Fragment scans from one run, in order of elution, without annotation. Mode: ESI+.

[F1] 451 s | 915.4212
(601.312, 100)
(602.308, 23)
(315.092, 14)
(603.295, 11)
(259.031, 9)
(575.294, 9)
(309.278, 6)
(499.251, 6)
(443.148, 5)
(445.228, 4)

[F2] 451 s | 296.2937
(296.292, 100)
(114.088, 16)
(85.065, 15)
(175.141, 14)
(261.224, 14)
(100.078, 13)
(183.136, 13)
(255.211, 12)
(170.148, 12)
(277.206, 11)

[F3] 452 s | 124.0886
(124.089, 100)
(123.082, 17)
(124.423, 3)

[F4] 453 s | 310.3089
(310.311, 100)
(97.100, 20)
(107.089, 20)
(254.233, 15)
(123.120, 15)
(170.136, 15)
(287.238, 13)
(291.197, 13)
(211.013, 12)
(177.057, 12)

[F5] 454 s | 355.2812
(331.306, 100)
(332.305, 60)
(353.275, 55)
(155.144, 50)
(339.304, 47)
(117.066, 42)
(97.098, 36)
(95.070, 35)
(237.190, 35)
(333.307, 35)

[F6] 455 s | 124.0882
(124.088, 100)
(120.033, 24)

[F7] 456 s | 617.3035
(617.305, 100)
(269.136, 17)
(315.097, 14)
(615.405, 7)
(251.133, 7)
(259.039, 6)
(389.163, 5)
(337.097, 5)
(179.058, 5)
(275.027, 4)

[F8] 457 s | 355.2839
(339.316, 100)
(95.082, 71)
(195.036, 71)
(151.143, 70)
(237.213, 70)
(265.879, 69)
(141.127, 67)
(124.120, 65)
(169.093, 61)
(213.174, 60)

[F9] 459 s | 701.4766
(701.478, 100)
(699.460, 5)
(243.134, 4)
(337.110, 4)
(272.148, 3)
(419.224, 3)
(227.140, 3)
(249.122, 3)
(425.340, 3)
(525.366, 3)

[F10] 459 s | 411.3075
(411.303, 100)
(409.375, 4)
(273.255, 4)
(117.071, 4)
(183.185, 4)
(273.207, 4)
(106.079, 3)
(324.242, 3)
(255.180, 3)
(125.100, 3)

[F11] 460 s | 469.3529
(469.353, 100)
(247.172, 43)
(467.344, 37)
(109.103, 29)
(257.207, 27)
(403.344, 25)
(449.385, 22)
(189.146, 21)
(467.240, 21)
(111.047, 21)

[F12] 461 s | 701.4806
(118.072, 100)
(483.371, 97)
(699.438, 86)
(531.390, 74)
(226.146, 62)
(520.345, 59)
(699.376, 59)
(314.192, 58)
(173.144, 57)
(337.046, 54)

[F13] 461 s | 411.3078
(411.308, 100)
(409.179, 26)
(324.259, 23)
(409.264, 21)
(112.089, 18)
(235.152, 16)
(366.320, 16)
(253.215, 16)
(369.318, 15)
(409.300, 15)

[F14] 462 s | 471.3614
(257.210, 100)
(437.372, 82)
(469.328, 58)
(469.372, 48)
(454.349, 45)
(261.089, 34)
(453.364, 32)
(469.293, 31)
(427.354, 30)
(95.088, 27)

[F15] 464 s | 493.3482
(491.314, 100)
(123.119, 36)
(182.089, 34)
(189.093, 31)
(221.146, 31)
(213.152, 31)
(181.159, 29)
(223.112, 29)
(295.216, 28)
(306.205, 27)

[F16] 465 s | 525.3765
(523.360, 100)
(525.374, 86)
(211.090, 6)
(267.112, 4)
(245.131, 3)
(509.415, 3)
(313.251, 3)
(223.051, 3)
(241.147, 3)
(124.089, 3)

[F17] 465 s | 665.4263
(665.422, 100)
(663.430, 17)
(477.321, 8)
(437.222, 6)
(478.304, 5)
(261.109, 3)
(365.137, 3)
(455.333, 3)
(211.093, 2)
(365.110, 2)

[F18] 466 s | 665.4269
(665.425, 100)
(663.417, 13)
(663.470, 13)
(477.316, 9)
(325.194, 6)
(227.123, 5)
(437.186, 5)
(211.099, 5)
(662.447, 5)
(437.221, 5)

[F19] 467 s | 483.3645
(483.364, 100)
(189.113, 16)
(125.096, 8)
(227.124, 7)
(481.342, 6)
(97.101, 4)
(445.352, 3)
(239.229, 3)
(171.095, 3)
(107.082, 2)

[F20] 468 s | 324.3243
(324.325, 100)
(156.141, 8)
(283.261, 7)
(284.272, 6)
(322.132, 5)
(161.130, 5)
(85.101, 5)
(88.115, 5)
(265.181, 5)
(285.309, 4)

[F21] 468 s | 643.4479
(455.338, 100)
(227.134, 62)
(641.449, 56)
(626.440, 45)
(456.337, 44)
(415.229, 43)
(397.231, 40)
(287.151, 39)
(427.256, 38)
(641.401, 37)

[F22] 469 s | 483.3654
(483.368, 100)
(481.352, 27)
(97.099, 19)
(227.129, 15)
(111.083, 9)
(227.076, 9)
(239.249, 9)
(189.113, 8)
(125.093, 8)
(291.306, 8)

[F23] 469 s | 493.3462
(491.367, 100)
(313.275, 89)
(125.099, 83)
(97.081, 66)
(175.114, 63)
(192.136, 61)
(445.821, 61)
(337.281, 59)
(207.141, 56)
(185.137, 55)

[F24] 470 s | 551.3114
(549.376, 100)
(449.241, 15)
(411.307, 15)
(451.264, 14)
(189.086, 13)
(496.257, 13)
(163.074, 13)
(154.042, 12)
(495.194, 12)
(548.382, 11)

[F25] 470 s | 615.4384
(597.437, 100)
(369.222, 83)
(387.241, 80)
(227.128, 64)
(427.334, 40)
(455.333, 36)
(613.411, 34)
(599.440, 32)
(189.099, 28)
(189.120, 25)

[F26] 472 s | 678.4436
(365.135, 100)
(337.101, 27)
(366.140, 22)
(676.418, 10)
(210.114, 7)
(485.860, 7)
(337.044, 7)
(108.071, 7)
(331.211, 7)
(423.212, 7)

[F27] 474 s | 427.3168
(427.321, 100)
(213.175, 24)
(261.181, 23)
(112.094, 22)
(191.107, 19)
(411.173, 19)
(425.363, 19)
(407.337, 18)
(267.203, 18)
(135.114, 18)

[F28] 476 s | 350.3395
(350.335, 100)
(98.099, 21)
(198.183, 20)
(240.231, 19)
(170.099, 18)
(224.131, 15)
(179.183, 13)
(291.262, 12)
(180.099, 12)
(331.297, 11)

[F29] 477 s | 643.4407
(227.129, 100)
(387.203, 83)
(369.183, 74)
(625.442, 48)
(641.458, 47)
(245.138, 41)
(199.099, 36)
(213.104, 31)
(455.338, 29)
(370.199, 27)

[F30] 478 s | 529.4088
(529.411, 100)
(527.383, 13)
(269.057, 10)
(413.310, 9)
(527.413, 8)
(151.111, 8)
(175.111, 8)
(233.122, 8)
(450.288, 8)
(455.390, 8)

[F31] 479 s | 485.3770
(485.377, 100)
(95.088, 16)
(299.067, 12)
(483.349, 11)
(189.117, 10)
(199.131, 10)
(483.390, 10)
(466.344, 9)
(456.375, 8)
(313.281, 8)

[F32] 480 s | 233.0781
(233.079, 100)
(188.095, 5)

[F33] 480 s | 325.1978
(325.199, 100)
(89.063, 11)
(111.111, 7)
(298.286, 6)
(160.129, 6)
(240.160, 5)
(151.065, 5)
(123.112, 4)
(294.294, 4)
(250.154, 3)

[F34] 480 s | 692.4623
(210.112, 100)
(689.469, 98)
(505.340, 91)
(504.347, 83)
(409.163, 80)
(375.290, 76)
(690.479, 75)
(294.192, 72)
(235.117, 71)
(677.474, 70)

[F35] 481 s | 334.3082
(151.095, 100)
(232.171, 95)
(250.131, 87)
(256.858, 80)
(149.066, 66)
(332.303, 62)

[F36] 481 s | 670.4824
(670.482, 100)
(414.242, 80)
(170.118, 65)
(483.370, 39)
(415.252, 37)
(184.129, 36)
(227.135, 31)
(482.377, 29)
(278.991, 21)
(407.216, 20)

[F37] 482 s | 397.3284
(397.324, 100)
(395.370, 28)
(134.102, 12)
(171.128, 10)
(395.326, 10)
(123.102, 8)
(105.073, 8)
(395.294, 7)
(161.141, 7)
(285.233, 7)

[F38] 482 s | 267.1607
(91.059, 100)
(178.096, 91)
(215.167, 70)

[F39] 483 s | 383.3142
(383.319, 100)
(109.094, 15)
(109.105, 13)
(381.290, 11)
(268.207, 8)
(381.363, 7)
(261.313, 6)
(161.133, 6)
(180.151, 5)
(213.106, 5)

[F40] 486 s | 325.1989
(325.201, 100)
(323.268, 14)
(151.146, 14)
(227.192, 12)
(111.108, 12)
(93.064, 11)
(177.120, 11)
(269.195, 10)
(158.100, 9)
(265.271, 8)

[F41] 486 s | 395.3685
(395.365, 100)
(393.326, 25)
(199.143, 23)
(187.147, 20)
(377.300, 18)
(146.112, 17)
(180.183, 16)
(255.233, 16)
(393.357, 16)
(158.080, 16)

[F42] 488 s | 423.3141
(421.322, 100)
(421.355, 87)
(403.298, 76)
(165.123, 75)
(180.967, 66)
(418.208, 62)
(180.997, 60)
(367.198, 59)
(238.034, 55)
(249.149, 51)

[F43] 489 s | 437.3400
(435.274, 100)
(179.098, 99)
(100.077, 90)
(137.059, 87)
(121.103, 79)
(174.838, 70)
(82.994, 69)
(419.380, 69)
(435.322, 66)
(271.160, 64)

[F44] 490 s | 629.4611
(399.240, 100)
(227.131, 92)
(373.216, 81)
(611.471, 63)
(355.222, 54)
(213.094, 45)
(627.395, 45)
(313.262, 43)
(611.430, 42)
(469.351, 37)

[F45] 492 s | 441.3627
(441.369, 100)
(439.355, 26)
(235.167, 12)
(216.190, 11)
(303.213, 10)
(423.428, 10)
(421.345, 9)
(121.101, 9)
(201.157, 9)
(149.133, 8)

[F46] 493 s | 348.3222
(83.089, 100)
(346.303, 63)
(233.076, 55)
(190.186, 54)
(261.239, 46)
(293.182, 27)

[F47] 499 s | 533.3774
(533.378, 100)
(531.386, 10)
(393.190, 7)
(355.278, 5)
(531.332, 5)
(195.103, 4)
(326.211, 4)
(402.238, 4)
(143.115, 4)
(312.204, 4)

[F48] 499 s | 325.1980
(325.195, 100)
(256.262, 20)
(127.872, 9)
(291.175, 9)
(323.229, 9)
(323.290, 8)

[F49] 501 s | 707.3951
(707.389, 100)
(705.497, 31)
(117.092, 27)
(365.139, 27)
(705.443, 24)
(115.080, 15)
(175.136, 14)
(291.218, 13)
(425.313, 12)
(117.070, 11)

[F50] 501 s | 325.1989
(325.201, 100)
(323.268, 20)
(256.257, 15)
(308.238, 10)
(142.099, 10)
(125.097, 9)
(156.133, 9)
(190.111, 9)
(111.119, 9)
(199.145, 8)

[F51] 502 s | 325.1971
(325.194, 100)
(255.215, 23)
(157.115, 22)
(163.141, 20)
(269.238, 17)
(191.146, 16)
(185.159, 15)
(171.137, 14)
(270.122, 14)
(210.126, 14)

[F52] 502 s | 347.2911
(347.289, 100)
(329.295, 17)
(331.295, 16)
(303.302, 15)
(235.040, 11)
(111.083, 10)
(202.162, 9)
(345.148, 9)
(164.078, 8)

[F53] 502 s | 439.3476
(439.345, 100)
(421.352, 32)
(113.062, 31)
(205.156, 29)
(235.212, 26)
(173.136, 25)
(437.313, 24)
(111.044, 22)
(199.149, 21)
(137.052, 21)

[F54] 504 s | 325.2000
(325.197, 100)
(291.182, 14)
(185.156, 13)
(307.199, 10)
(289.250, 10)
(111.116, 10)
(191.178, 10)
(97.063, 10)
(213.158, 8)
(241.225, 8)

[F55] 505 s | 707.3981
(707.400, 100)
(365.148, 17)
(705.458, 13)
(297.016, 6)
(453.258, 6)
(613.366, 6)
(227.133, 5)
(614.366, 5)
(705.569, 5)
(579.292, 5)

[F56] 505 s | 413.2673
(411.368, 100)
(395.364, 99)
(413.274, 83)
(159.118, 77)
(177.127, 29)
(396.376, 28)
(175.144, 26)
(173.134, 24)
(215.176, 24)
(177.157, 20)

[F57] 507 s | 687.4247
(297.025, 100)
(613.352, 71)
(371.097, 50)
(427.166, 45)
(315.034, 43)
(383.201, 33)
(295.015, 28)
(483.228, 26)
(401.228, 26)
(225.040, 23)

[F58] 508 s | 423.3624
(421.323, 100)
(180.989, 71)
(219.181, 61)
(152.996, 59)
(421.274, 51)
(403.354, 49)
(127.103, 48)
(327.269, 46)
(269.230, 44)
(179.181, 43)

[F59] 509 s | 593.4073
(593.400, 100)
(591.382, 17)
(383.319, 13)
(211.102, 12)
(405.351, 11)
(449.268, 7)
(427.263, 5)
(189.103, 5)
(209.066, 5)
(405.311, 4)

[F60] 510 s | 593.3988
(593.401, 100)
(591.388, 21)
(591.459, 13)
(405.349, 13)
(590.411, 12)
(297.235, 11)
(449.272, 9)
(312.318, 8)
(577.482, 8)
(185.114, 8)

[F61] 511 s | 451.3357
(451.334, 100)
(449.328, 15)
(224.164, 15)
(249.160, 13)
(413.291, 10)
(230.203, 10)
(177.092, 9)
(433.386, 9)
(393.344, 8)
(337.359, 7)

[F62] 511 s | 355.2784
(355.282, 100)
(353.349, 21)
(130.045, 14)
(153.127, 14)
(353.107, 14)
(279.198, 14)
(353.278, 11)
(149.129, 9)
(175.109, 9)
(337.352, 6)

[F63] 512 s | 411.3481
(411.347, 100)
(393.349, 25)
(269.195, 25)
(395.348, 17)
(137.137, 16)
(139.084, 14)
(213.162, 11)
(409.314, 11)
(409.344, 11)
(227.193, 11)

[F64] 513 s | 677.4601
(677.457, 100)
(675.444, 20)
(365.136, 16)
(337.095, 13)
(505.342, 8)
(366.121, 8)
(421.200, 7)
(674.480, 5)
(675.495, 5)
(493.383, 5)

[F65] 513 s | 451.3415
(451.344, 100)
(449.336, 16)
(436.349, 8)
(109.068, 7)
(179.100, 7)
(435.270, 7)
(111.042, 7)
(301.263, 7)
(177.112, 7)
(251.196, 6)

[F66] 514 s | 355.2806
(355.282, 100)
(173.095, 12)
(271.162, 8)
(263.080, 8)
(142.169, 8)
(353.275, 7)
(337.273, 6)
(237.179, 6)
(353.302, 4)
(287.909, 3)

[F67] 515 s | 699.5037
(415.236, 100)
(227.129, 84)
(397.228, 80)
(681.474, 44)
(189.112, 40)
(397.176, 37)
(398.229, 32)
(511.393, 30)
(697.454, 28)
(697.512, 28)

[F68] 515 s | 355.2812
(355.286, 100)
(335.254, 11)
(353.167, 11)
(279.093, 9)
(351.268, 9)
(353.354, 7)
(338.317, 7)
(256.738, 4)

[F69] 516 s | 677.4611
(365.139, 100)
(677.463, 90)
(337.100, 38)
(675.455, 24)
(399.257, 21)
(366.126, 20)
(674.504, 18)
(365.091, 17)
(227.126, 16)
(137.098, 16)

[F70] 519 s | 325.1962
(325.194, 100)
(323.219, 8)
(166.094, 7)
(322.955, 4)

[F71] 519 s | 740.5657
(240.196, 100)
(740.570, 85)
(241.200, 20)
(552.472, 18)
(484.331, 16)
(737.559, 13)
(258.202, 11)
(738.591, 10)
(152.106, 10)
(738.536, 10)

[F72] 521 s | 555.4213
(555.415, 100)
(553.412, 35)
(263.224, 15)
(109.097, 14)
(371.123, 14)
(383.307, 14)
(95.080, 13)
(539.433, 12)
(98.069, 12)
(496.411, 12)

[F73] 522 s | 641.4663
(641.459, 100)
(387.233, 11)
(455.376, 10)
(245.131, 8)
(313.278, 7)
(325.200, 7)
(337.076, 5)
(381.300, 5)
(639.512, 5)
(411.337, 5)

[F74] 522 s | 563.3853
(561.435, 100)
(419.290, 97)
(181.090, 85)
(283.250, 58)
(291.243, 52)
(561.487, 52)
(141.169, 51)
(322.240, 48)
(195.066, 45)
(271.241, 45)

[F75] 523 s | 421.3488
(421.348, 100)
(217.154, 47)
(349.167, 17)
(173.137, 16)
(184.133, 15)
(191.189, 13)
(109.101, 11)
(244.176, 11)
(177.164, 10)
(180.990, 10)

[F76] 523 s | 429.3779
(429.372, 100)
(427.365, 65)
(411.359, 24)
(409.346, 23)
(168.110, 18)
(410.339, 18)
(165.141, 17)
(410.370, 16)
(412.346, 15)
(247.159, 14)

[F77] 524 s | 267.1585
(95.067, 100)
(192.173, 67)
(231.097, 63)
(175.077, 44)

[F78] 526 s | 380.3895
(380.389, 100)
(97.104, 9)
(184.152, 6)
(378.307, 6)
(125.129, 5)
(169.159, 5)
(156.147, 5)
(100.069, 4)
(170.153, 4)
(333.238, 4)

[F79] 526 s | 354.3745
(354.378, 100)
(352.391, 15)
(284.307, 13)
(142.130, 10)
(285.299, 9)
(163.085, 8)
(171.097, 8)
(95.079, 8)
(352.343, 7)
(331.062, 6)

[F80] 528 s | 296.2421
(296.243, 100)
(144.109, 9)
(137.126, 8)
(195.072, 7)
(277.192, 7)
(213.115, 6)
(209.127, 6)
(213.088, 5)
(159.110, 5)
(183.107, 4)

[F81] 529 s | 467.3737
(467.372, 100)
(465.361, 13)
(465.306, 9)
(386.353, 8)
(377.326, 8)
(95.084, 8)
(450.446, 8)
(97.103, 7)
(236.242, 7)
(97.058, 7)

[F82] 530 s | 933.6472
(933.649, 100)
(227.199, 9)
(621.422, 6)
(228.196, 5)
(930.677, 5)
(733.475, 5)
(930.715, 4)
(931.667, 3)
(929.691, 3)
(141.071, 2)

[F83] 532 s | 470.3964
(429.366, 100)
(430.372, 24)
(468.366, 17)
(176.114, 15)
(95.090, 15)
(295.255, 14)
(411.287, 13)
(244.176, 13)
(233.229, 13)
(430.335, 13)

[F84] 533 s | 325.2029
(256.263, 100)
(117.092, 53)
(150.141, 38)
(175.149, 32)
(213.160, 30)
(323.221, 29)
(125.133, 27)
(211.073, 20)
(251.180, 12)
(309.789, 12)

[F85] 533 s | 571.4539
(569.432, 100)
(355.283, 93)
(353.273, 68)
(409.330, 49)
(99.080, 39)
(571.450, 32)
(356.293, 32)
(382.312, 26)
(383.319, 26)
(357.299, 26)

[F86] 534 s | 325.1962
(325.196, 100)
(323.169, 17)
(269.129, 12)
(183.103, 10)
(281.267, 10)
(306.243, 9)

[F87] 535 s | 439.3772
(95.085, 100)
(109.109, 54)
(437.363, 49)
(183.174, 43)
(248.152, 33)
(193.155, 31)
(437.404, 31)
(159.113, 30)
(424.392, 30)
(221.266, 28)

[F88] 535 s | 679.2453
(365.138, 100)
(337.105, 74)
(677.473, 40)
(366.130, 31)
(676.527, 22)
(677.548, 20)
(676.482, 15)
(137.131, 15)
(365.063, 15)
(663.461, 14)

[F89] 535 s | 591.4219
(591.428, 100)
(589.463, 11)
(589.384, 10)
(237.148, 9)
(589.410, 7)
(439.371, 7)
(447.302, 7)
(475.347, 6)
(355.286, 6)
(215.149, 6)

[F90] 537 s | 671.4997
(671.503, 100)
(668.557, 3)
(668.506, 3)
(227.193, 3)
(669.524, 2)
(437.360, 2)
(453.329, 2)
(493.420, 2)
(472.331, 1)
(425.333, 1)

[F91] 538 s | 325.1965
(137.128, 100)
(203.180, 94)
(305.190, 82)
(213.090, 75)
(323.164, 49)
(323.264, 28)

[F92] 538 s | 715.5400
(715.535, 100)
(713.527, 36)
(261.111, 15)
(713.440, 12)
(227.131, 11)
(183.206, 11)
(126.124, 11)
(411.357, 11)
(220.039, 11)
(534.460, 11)

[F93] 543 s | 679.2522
(365.139, 100)
(337.105, 57)
(677.474, 29)
(677.547, 14)
(279.152, 12)
(338.106, 12)
(492.336, 10)
(366.120, 10)
(366.140, 9)
(199.168, 8)

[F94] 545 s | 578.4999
(227.200, 100)
(578.496, 43)
(228.206, 27)
(227.149, 12)
(561.422, 5)
(199.160, 4)
(576.497, 4)
(267.163, 3)
(309.266, 3)
(107.054, 3)

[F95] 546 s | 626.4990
(426.316, 100)
(170.119, 87)
(439.379, 52)
(440.383, 36)
(370.259, 36)
(482.373, 35)
(427.301, 29)
(623.506, 25)
(624.515, 21)
(255.166, 20)

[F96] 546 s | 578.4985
(227.200, 100)
(578.503, 50)
(575.423, 10)
(295.208, 8)
(171.135, 7)
(185.172, 6)
(229.215, 6)
(320.267, 6)
(278.215, 6)
(561.462, 5)

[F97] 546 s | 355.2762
(265.177, 100)
(116.104, 40)
(353.107, 30)
(173.129, 29)

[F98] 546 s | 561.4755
(227.203, 100)
(541.435, 19)
(558.340, 18)
(228.207, 17)
(559.400, 17)
(386.345, 17)
(503.353, 15)
(559.282, 15)
(397.407, 14)
(97.099, 13)

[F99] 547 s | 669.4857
(669.482, 100)
(667.547, 21)
(257.208, 11)
(365.135, 10)
(667.459, 9)
(634.508, 8)
(653.478, 8)
(425.294, 7)
(452.340, 7)
(454.366, 7)

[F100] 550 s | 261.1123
(209.150, 100)
(164.105, 81)
(201.138, 71)

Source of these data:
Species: Homo sapiens
Instrument: maXis
Sample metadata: method: reverse phase C18, positive ESI, maXis II; clinical group: deceased; material: skin swab; extract: 80% methanol; treatment: decomposition of donor body outdoors
Dataset: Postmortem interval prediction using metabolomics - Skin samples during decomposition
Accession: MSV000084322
